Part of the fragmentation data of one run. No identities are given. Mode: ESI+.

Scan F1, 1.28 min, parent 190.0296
89.0082 90
116.0217 269
118.0372 47
129.0645 219
143.0497 54
144.0197 592
145.0242 54
159.0683 34
162.0323 999
163.0359 58

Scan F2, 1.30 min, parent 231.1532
70.0311 220
72.0472 999
73.0502 26
86.0645 412
116.0428 652
117.0468 37
132.0766 50

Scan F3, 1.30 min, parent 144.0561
89.0083 110
91.0237 401
115.0263 801
116.0321 129
117.0311 576
118.0369 106
127.0277 166
128.0239 95
142.0407 162
144.0559 999

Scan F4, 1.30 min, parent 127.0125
109.0003 154
127.0129 999

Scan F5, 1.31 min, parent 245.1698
70.0315 79
84.0493 84
84.9972 892
86.0651 999
105.0031 66
128.9592 66
130.0365 68
144.0559 478
145.0594 93
173.0783 65

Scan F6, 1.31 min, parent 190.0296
87.0132 28
89.0066 87
116.0214 354
117.0281 44
118.0386 47
129.0652 233
144.0193 606
146.0352 42
162.0321 999
163.0349 86

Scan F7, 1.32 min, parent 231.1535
70.0311 203
72.0472 999
73.0500 27
86.0650 351
116.0428 397
117.0464 33
132.0753 99

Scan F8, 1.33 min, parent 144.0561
89.0066 81
91.0231 349
115.0267 872
116.0320 170
117.0315 513
118.0366 89
127.0278 152
128.0247 154
142.0405 156
144.0556 999

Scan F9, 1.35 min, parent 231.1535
70.0316 193
72.0470 999
73.0505 24
86.0648 390
87.0672 25
116.0428 487
117.0453 32
130.0429 24
132.0757 37
159.0672 37

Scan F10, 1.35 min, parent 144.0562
91.0234 313
115.0262 738
116.0326 152
117.0315 421
118.0387 62
127.0271 125
128.0249 131
129.0299 64
142.0404 189
144.0556 999

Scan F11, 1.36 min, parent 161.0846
91.0230 58
115.0261 185
116.0251 31
117.0405 215
127.0277 65
143.0482 478
144.0562 999
145.0399 45
145.0592 95
155.0367 173

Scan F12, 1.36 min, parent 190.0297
87.0124 25
89.0071 99
91.0240 22
116.0217 250
118.0366 23
129.0647 258
144.0198 520
145.0240 29
162.0321 999
163.0342 69

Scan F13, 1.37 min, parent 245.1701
83.0161 114
84.9969 852
86.0642 999
130.0386 176
144.0558 558
144.0755 136
145.0570 127
185.0597 155
197.0490 127
243.0976 91

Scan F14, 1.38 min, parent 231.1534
70.0317 321
72.0471 999
73.0498 46
86.0656 523
87.0680 42
116.0433 575
117.0451 37
132.0753 46
144.0538 36
159.0674 50

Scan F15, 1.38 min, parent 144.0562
89.0091 50
91.0241 363
103.0255 49
115.0270 800
116.0302 112
117.0311 584
127.0281 109
128.0256 146
142.0398 176
144.0558 999

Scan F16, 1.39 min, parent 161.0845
91.0225 77
115.0262 242
117.0416 226
127.0279 48
128.0333 41
143.0484 422
144.0564 999
145.0408 40
145.0599 103
155.0370 123

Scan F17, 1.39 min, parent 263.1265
72.0479 107
84.9973 87
86.0652 191
103.0246 97
116.0438 112
120.0536 999
144.0583 108
146.0347 180
170.0397 85
188.0500 170

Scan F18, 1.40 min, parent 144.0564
89.0067 91
91.0234 311
115.0261 846
116.0291 149
117.0301 549
118.0372 96
127.0275 142
128.0233 131
142.0406 154
144.0557 999

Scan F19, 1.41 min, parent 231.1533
70.0326 242
72.0473 642
86.0655 699
98.9451 100
105.0405 114
116.0427 999
127.0054 169
159.0678 187
171.0702 105
185.0894 123

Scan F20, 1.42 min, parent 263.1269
70.0319 119
72.0481 99
86.0639 201
103.0263 111
120.0532 999
130.0401 106
132.0557 125
144.0555 100
146.0362 206
188.0520 263

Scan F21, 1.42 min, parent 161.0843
91.0237 126
115.0264 186
117.0412 271
118.0374 70
128.0284 63
143.0480 465
144.0559 999
145.0394 69
145.0599 96
155.0367 164

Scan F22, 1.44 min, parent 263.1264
70.0323 74
72.0470 96
86.0636 119
103.0258 66
110.0428 92
118.0374 85
120.0535 999
144.0564 65
146.0352 163
188.0499 271

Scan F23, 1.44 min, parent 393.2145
150.0676 719
198.0944 255
210.0941 222
216.1045 806
230.1211 999
307.1534 415
309.1688 926
339.1783 270
355.1736 378
357.1893 225

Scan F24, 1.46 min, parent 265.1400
70.0310 49
72.0479 272
84.9958 63
86.0639 139
91.0244 59
98.9450 39
103.0245 81
116.0445 46
120.0536 999
166.0635 77

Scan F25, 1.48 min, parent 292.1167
91.0231 124
120.0535 283
130.0389 214
132.0559 123
136.0499 441
144.0565 295
146.0362 426
159.0701 117
188.0502 999
205.0799 125

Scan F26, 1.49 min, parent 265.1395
72.0474 216
84.9966 46
86.0656 125
93.0397 40
103.0249 117
110.0441 70
120.0539 999
121.0565 89
146.0340 48
166.0665 40

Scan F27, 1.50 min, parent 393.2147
150.0683 551
159.0691 193
164.0841 208
198.0922 311
216.1058 537
230.1212 999
307.1510 327
309.1682 622
339.1815 217
355.1762 232

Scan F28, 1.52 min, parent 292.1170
119.0222 105
120.0537 198
130.0372 89
132.0547 104
136.0504 364
144.0559 239
146.0365 458
159.0684 138
170.0379 102
188.0502 999

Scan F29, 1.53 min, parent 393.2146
120.0546 263
150.0670 442
159.0656 223
182.0963 232
198.0936 254
216.1041 669
230.1222 999
307.1522 422
309.1679 594
355.1770 386

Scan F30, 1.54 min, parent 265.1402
70.0315 40
72.0470 195
84.0499 41
103.0244 86
110.0428 72
118.0357 33
120.0536 999
121.0569 62
166.0647 107
198.9489 28

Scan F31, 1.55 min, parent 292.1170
120.0536 240
132.0539 99
136.0504 418
144.0557 248
146.0359 513
159.0673 133
170.0372 107
188.0499 999
189.0537 122
205.0772 97

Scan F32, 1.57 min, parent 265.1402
72.0474 154
103.0237 92
110.0438 70
116.0423 62
118.0391 28
119.0442 37
120.0538 999
121.0578 130
166.0632 66
198.9507 23

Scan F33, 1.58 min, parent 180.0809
91.0240 108
95.0202 77
103.0250 519
104.0300 77
106.0008 136
113.9352 55
120.0537 999
121.0382 68
121.0578 69
165.0317 58

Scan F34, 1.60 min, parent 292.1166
119.0229 93
120.0544 184
130.0416 110
132.0535 202
136.0498 366
144.0558 260
146.0357 648
159.0677 164
188.0508 999
189.0525 148

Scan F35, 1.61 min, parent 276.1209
86.0654 90
118.0377 225
132.0567 126
144.0560 244
146.0352 701
147.0367 76
159.0690 150
170.0382 80
188.0494 999
189.0538 95

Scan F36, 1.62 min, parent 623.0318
331.9427 116
393.9615 201
413.9692 140
415.9675 134
455.9816 188
475.9890 245
477.9847 338
540.0035 902
558.0153 315
623.0311 999

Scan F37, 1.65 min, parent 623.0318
393.9639 221
413.9694 121
415.9662 125
455.9826 214
475.9879 187
477.9832 355
540.0036 901
541.0049 101
558.0137 300
623.0302 999

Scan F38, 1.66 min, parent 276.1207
118.0371 220
130.0408 88
132.0543 135
144.0554 195
146.0357 756
159.0688 117
170.0377 177
188.0502 999
189.0538 143
215.0623 95

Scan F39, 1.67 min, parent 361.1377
86.0646 158
137.0350 143
183.0952 84
186.0922 141
195.0717 119
200.1112 95
212.1005 136
299.0919 99
359.1138 125
361.1380 999

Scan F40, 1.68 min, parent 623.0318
351.9505 112
393.9626 195
413.9696 119
415.9668 117
455.9828 180
475.9900 217
477.9850 323
540.0037 982
558.0158 316
623.0309 999

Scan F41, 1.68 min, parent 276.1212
118.0385 163
130.0403 87
132.0550 202
144.0560 235
146.0353 895
147.0394 83
159.0679 144
170.0388 150
188.0498 999
189.0536 147

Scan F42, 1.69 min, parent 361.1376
86.0642 201
120.0513 83
127.0130 91
137.0369 210
165.0695 107
183.0885 86
186.0939 119
200.1089 169
303.0895 134
361.1363 999

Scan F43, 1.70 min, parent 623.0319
393.9644 195
413.9711 120
415.9647 131
455.9810 152
475.9890 226
477.9849 375
540.0034 950
541.0074 93
558.0142 317
623.0317 999

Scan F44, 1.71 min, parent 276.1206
118.0378 127
130.0380 44
132.0541 109
144.0561 251
146.0354 576
147.0398 40
159.0695 114
170.0384 93
188.0498 999
189.0517 66

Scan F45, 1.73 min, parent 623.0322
331.9420 116
393.9636 252
413.9702 123
415.9662 132
455.9814 158
475.9902 192
477.9847 328
540.0031 880
558.0146 284
623.0317 999

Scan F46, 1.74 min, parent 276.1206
118.0380 149
130.0396 77
132.0539 111
144.0573 178
146.0356 689
159.0680 97
170.0392 154
188.0499 999
189.0527 101
205.0788 63

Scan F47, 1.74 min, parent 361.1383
84.0501 144
86.0655 280
110.0431 90
151.0164 123
183.0865 104
186.0937 136
200.1127 141
309.1701 99
359.1175 110
361.1390 999

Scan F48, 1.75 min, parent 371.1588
84.0494 191
86.0653 351
116.0431 87
129.0749 114
180.0945 88
199.1616 103
200.1100 125
203.0335 109
369.1415 275
371.1597 999

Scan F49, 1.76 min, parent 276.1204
118.0375 192
130.0389 90
132.0559 89
144.0561 195
146.0358 755
159.0690 66
170.0387 101
188.0499 999
189.0544 130
205.0775 67

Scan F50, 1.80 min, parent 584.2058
147.0347 403
149.0495 96
231.0263 307
325.0887 999
326.0908 259
379.1025 108
397.1393 114
436.1267 157
454.1377 292
566.1882 207

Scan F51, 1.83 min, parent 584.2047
147.0343 197
149.0499 143
231.0258 441
325.0889 999
326.0925 126
379.1010 131
397.1448 141
437.1423 142
454.1384 304
566.1929 137

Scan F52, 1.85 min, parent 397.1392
120.0538 126
121.0379 240
135.0554 257
136.0478 177
145.0253 159
149.0721 155
167.0840 132
234.0700 378
235.0766 279
397.1383 999

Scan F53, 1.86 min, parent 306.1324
120.0525 68
129.0424 51
130.0407 95
144.0564 144
146.0352 413
159.0687 178
170.0383 49
188.0501 999
189.0517 83
287.1057 85

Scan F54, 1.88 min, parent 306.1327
74.0265 69
110.0436 135
118.0365 69
144.0550 255
146.0348 380
159.0689 143
188.0500 999
189.0517 124
205.0767 138
304.1296 86

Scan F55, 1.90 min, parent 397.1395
84.9975 170
121.0376 117
135.0555 164
145.0262 95
149.0715 128
153.0653 96
219.0477 111
234.0707 342
235.0782 221
397.1404 999

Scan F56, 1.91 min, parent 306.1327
74.0265 64
118.0394 72
130.0408 99
132.0561 70
144.0559 162
146.0352 400
159.0679 86
188.0499 999
189.0538 80
287.1120 67

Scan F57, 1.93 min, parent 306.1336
118.0379 69
130.0390 126
144.0571 156
146.0357 486
147.0390 83
159.0679 125
169.0549 70
188.0503 999
189.0499 72
205.0769 107

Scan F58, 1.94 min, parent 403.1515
86.0646 63
110.0438 73
145.0383 86
157.1086 67
191.0863 69
230.1193 47
333.0658 46
335.0792 41
401.1703 999
403.1494 559

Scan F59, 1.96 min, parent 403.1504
86.0643 44
145.0754 47
187.0884 66
191.0896 59
205.0681 60
230.1231 47
333.0652 52
335.0803 45
401.1702 999
403.1497 526

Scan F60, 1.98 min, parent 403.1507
84.0486 57
86.0650 93
110.0446 48
116.0445 73
143.0940 43
149.0747 45
161.0737 56
191.0844 56
401.1716 999
403.1497 593

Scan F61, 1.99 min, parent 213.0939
79.0210 86
84.9280 296
105.0426 98
107.0199 339
135.0549 117
140.0236 90
151.0169 120
152.0262 97
167.0473 999
169.0518 135

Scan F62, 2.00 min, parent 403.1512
84.0483 47
86.0659 74
116.0427 62
129.0771 96
145.0431 59
149.0714 40
191.0861 67
333.0677 53
401.1695 999
403.1493 707

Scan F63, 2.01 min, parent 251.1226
84.0105 137
98.9458 92
105.0414 999
122.0675 91
127.0132 96
146.0721 189
147.0191 99
164.9604 81
206.0403 102
234.0912 116

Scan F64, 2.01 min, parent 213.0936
84.9285 151
105.0400 116
107.0199 367
123.0174 161
140.0262 100
151.0148 116
152.0235 151
167.0470 999
169.0542 303
195.0345 113

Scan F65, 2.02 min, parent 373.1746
84.0122 135
86.0659 233
129.0746 156
137.0349 122
193.1006 96
203.0406 95
225.1059 97
229.1353 180
371.1585 999
373.1745 742

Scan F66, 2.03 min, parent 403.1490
72.0474 64
86.0648 165
110.0427 79
143.0928 64
147.0560 67
175.0972 65
333.0679 66
335.0829 56
401.1702 999
403.1513 790

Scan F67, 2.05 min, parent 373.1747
84.0496 197
86.0645 129
129.0757 112
137.0343 144
159.0681 127
201.0179 125
203.0339 367
353.1456 133
371.1607 947
373.1768 999

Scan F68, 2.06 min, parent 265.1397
70.0313 61
72.0474 168
73.0501 22
86.0647 36
103.0251 107
116.0434 207
120.0537 999
121.0571 77
149.0369 21
166.0639 41

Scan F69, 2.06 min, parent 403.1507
72.0475 71
86.0626 84
110.0410 63
129.0766 53
149.0726 73
191.0855 88
333.0691 63
335.0818 67
401.1709 991
403.1496 999

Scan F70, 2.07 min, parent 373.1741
70.0312 89
84.0491 75
129.0767 80
137.0349 99
157.0773 83
195.1194 119
201.0160 80
203.0351 337
371.1583 999
373.1718 794

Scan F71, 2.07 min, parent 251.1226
84.0141 114
103.0257 117
105.0404 999
106.0439 82
122.0690 109
146.0718 134
147.0177 75
191.0170 139
206.0410 196
234.0963 178

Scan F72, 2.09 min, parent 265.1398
70.0302 36
72.0471 164
84.0130 25
86.0647 26
103.0254 117
116.0422 126
120.0534 999
121.0567 112
166.0626 69
175.0966 26

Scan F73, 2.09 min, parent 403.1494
86.0648 86
110.0416 53
116.0432 49
145.0400 64
191.0862 100
230.1216 81
333.0669 93
335.0825 72
401.1693 912
403.1501 999

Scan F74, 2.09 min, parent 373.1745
86.0651 164
129.0760 112
137.0365 138
173.1071 80
195.1165 93
199.1623 70
201.0197 141
203.0333 179
371.1580 999
373.1736 811

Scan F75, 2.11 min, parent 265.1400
70.0310 48
72.0471 228
86.0647 37
91.0241 21
103.0255 81
116.0431 178
120.0537 999
121.0575 74
166.0649 71

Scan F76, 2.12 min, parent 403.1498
86.0644 137
145.0401 80
161.0736 64
173.0726 65
187.0847 63
191.0862 87
333.0705 110
335.0845 110
401.1714 999
403.1503 911

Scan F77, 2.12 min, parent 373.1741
84.0493 105
86.0649 157
129.0753 135
137.0339 87
193.1007 106
195.1162 85
201.0185 138
203.0325 181
371.1581 999
373.1739 857

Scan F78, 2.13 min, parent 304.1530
86.0654 151
132.0556 85
137.0343 209
144.0563 101
146.0343 446
159.0690 139
188.0500 999
189.0550 114
205.0785 90
287.1059 95

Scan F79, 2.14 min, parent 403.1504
86.0649 131
145.0761 54
149.0719 50
191.0864 73
325.1147 54
333.0682 77
335.0857 65
336.0879 42
401.1701 999
403.1503 862

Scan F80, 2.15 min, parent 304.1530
72.0469 96
86.0648 159
137.0354 138
143.0944 120
144.0575 112
146.0357 309
159.0689 89
182.0596 118
188.0499 999
205.0772 98

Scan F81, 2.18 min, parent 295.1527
86.0653 52
91.0235 161
105.0400 41
110.0415 41
119.0215 221
120.0531 103
132.0546 204
136.0502 999
137.0520 81
150.0533 57

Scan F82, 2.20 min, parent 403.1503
86.0657 55
110.0429 57
116.0433 55
129.0760 46
145.0403 38
159.0666 52
189.0715 53
335.0846 57
401.1703 999
403.1503 434

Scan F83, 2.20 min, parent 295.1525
86.0658 49
91.0241 195
110.0420 136
119.0214 296
120.0537 177
130.0376 48
132.0554 246
133.0573 57
136.0501 999
162.0185 54

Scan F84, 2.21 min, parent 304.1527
70.0310 195
72.0478 171
86.0643 151
137.0342 217
143.0931 146
144.0575 151
146.0358 286
159.0682 194
188.0497 999
205.0773 173

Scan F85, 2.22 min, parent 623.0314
331.9409 126
393.9620 221
413.9700 162
415.9655 132
455.9810 194
475.9912 201
477.9847 334
540.0042 954
558.0161 313
623.0305 999

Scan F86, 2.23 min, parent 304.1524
86.0651 150
110.0425 92
120.0539 94
132.0545 121
137.0338 123
144.0559 150
146.0370 343
159.0694 126
188.0498 999
189.0560 114

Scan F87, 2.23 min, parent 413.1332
86.0650 80
110.0419 66
116.0416 63
136.0364 999
137.0378 80
162.0185 733
163.0211 74
201.1033 61
281.0859 401
411.1541 158

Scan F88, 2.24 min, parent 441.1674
86.0646 73
110.0432 64
136.0503 61
166.0391 46
169.1103 69
185.1443 46
231.0768 46
363.1530 78
439.2111 57
441.1669 999

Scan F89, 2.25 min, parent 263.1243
70.0315 49
103.0250 127
116.0429 229
117.0455 23
120.0536 999
121.0564 69
261.1004 33

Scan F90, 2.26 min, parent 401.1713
86.0640 41
110.0429 31
116.0412 27
129.0761 35
145.0405 57
175.0982 25
205.0677 30
209.0736 33
286.1372 66
401.1709 999

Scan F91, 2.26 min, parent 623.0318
245.1689 104
393.9632 145
413.9709 118
415.9655 127
455.9830 155
475.9877 150
477.9851 287
540.0047 835
558.0138 293
623.0319 999

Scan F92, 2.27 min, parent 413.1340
86.0655 92
110.0434 48
136.0365 999
137.0377 70
162.0182 613
163.0219 73
281.0869 205
282.0872 51
411.1208 101
411.1550 139

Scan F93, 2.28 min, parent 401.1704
84.0491 26
86.0657 49
110.0426 69
116.0425 34
129.0757 30
145.0403 45
175.0978 21
205.0663 33
399.1566 32
401.1703 999

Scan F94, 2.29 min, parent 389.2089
95.0189 454
109.0726 377
133.0751 999
151.0879 364
153.0674 683
167.0484 592
173.1107 610
191.1237 531
195.0821 302
209.1349 633

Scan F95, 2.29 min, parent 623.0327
245.1694 174
331.9439 94
393.9621 149
415.9663 107
455.9823 145
475.9878 135
477.9848 281
540.0035 865
558.0153 249
623.0316 999

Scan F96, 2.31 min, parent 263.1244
70.0313 54
103.0254 123
116.0429 267
120.0536 999
121.0574 65
261.0983 28

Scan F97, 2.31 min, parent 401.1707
72.0474 78
86.0652 150
110.0434 77
116.0429 82
127.0129 75
129.0762 91
145.0394 153
175.0970 73
205.0672 127
401.1700 999

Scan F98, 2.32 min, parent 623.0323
245.1698 94
393.9628 165
397.1387 90
413.9678 97
455.9826 179
475.9877 192
477.9848 267
540.0035 826
558.0156 245
623.0320 999

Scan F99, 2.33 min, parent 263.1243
70.0308 57
91.0238 23
103.0248 119
116.0430 269
120.0536 999
121.0571 68

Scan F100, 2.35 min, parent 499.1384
86.0653 74
110.0437 80
116.0430 53
129.0748 48
185.0212 52
316.1807 77
329.0746 58
347.0848 999
348.0872 130
499.1387 989

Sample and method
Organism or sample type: Bolbitius titubans
Acquired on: impact HD
Sample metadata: material: mushroom fruiting body tissue; setting: wild collected, mushroom festival, rural; extract: methanol
Project: Mount Pisgah Mushrooms 2019 Samples
Accession: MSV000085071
